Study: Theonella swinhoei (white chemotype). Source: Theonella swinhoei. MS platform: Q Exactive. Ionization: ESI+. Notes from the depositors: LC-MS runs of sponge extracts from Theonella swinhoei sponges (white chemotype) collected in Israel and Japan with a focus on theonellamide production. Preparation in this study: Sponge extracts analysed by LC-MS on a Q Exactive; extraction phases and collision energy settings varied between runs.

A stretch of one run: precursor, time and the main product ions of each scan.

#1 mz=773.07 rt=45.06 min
414.2696:329 413.2660:999 357.2084:154 341.3044:115 330.1227:74 302.1441:68 301.1407:287 233.1745:85 217.9984:70 175.1329:172

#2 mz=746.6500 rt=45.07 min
433.2463:422 431.2469:696 430.2483:548 357.2086:583 356.2115:322 342.3079:286 341.3047:999 241.1796:304 238.0240:219 175.1330:329

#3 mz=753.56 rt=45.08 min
458.1701:36 395.3036:58 394.3004:327 393.2969:999 341.3043:110 341.2384:43 281.1721:44 233.1742:50 175.1328:93 157.1221:40

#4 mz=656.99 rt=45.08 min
341.3049:248 307.2627:88 299.3135:237 298.3102:999 233.1746:283 227.2005:372 175.1329:740 157.1223:315 149.0235:199 147.0652:130

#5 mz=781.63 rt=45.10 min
413.2661:489 401.2096:52 393.2970:999 357.2082:50 301.1404:110 281.1721:44 227.2005:128 175.1333:41 168.0373:45 167.0339:245

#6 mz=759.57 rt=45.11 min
412.2365:414 374.2216:159 357.2093:358 356.2106:859 341.3038:459 338.1977:320 259.1896:634 242.1828:140 241.1794:999 175.1331:370

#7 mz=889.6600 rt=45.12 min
378.2894:211 359.0285:263 357.2079:205 356.2134:160 341.3047:999 307.2628:453 299.0614:300 291.2158:154 259.1683:136 233.1746:710

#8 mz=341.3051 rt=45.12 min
109.1014:252 97.1017:177 95.0860:427 85.1018:474 83.0862:181 81.0705:252 71.0863:896 67.0549:176 57.0707:999 57.0343:313

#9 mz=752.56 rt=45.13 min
484.2606:40 395.3034:51 394.3004:276 393.2969:999 342.3074:40 341.3040:138 341.2377:49 281.1719:39 233.1744:80 175.1328:140

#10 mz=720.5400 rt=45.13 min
343.3109:155 342.3080:840 341.3047:999 286.2817:91 285.2784:121 268.2715:90 267.2680:137 233.1745:61 175.1329:129 149.0233:59

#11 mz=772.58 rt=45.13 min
414.2693:308 413.2660:999 357.2083:138 341.3046:127 339.1956:58 338.1903:72 302.1437:54 301.1405:291 189.0159:49 175.1330:62

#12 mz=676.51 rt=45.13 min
341.3046:165 307.2634:124 233.1745:333 175.1329:783 173.1325:89 167.0339:89 159.1381:85 157.1223:313 150.0266:104 149.0233:999
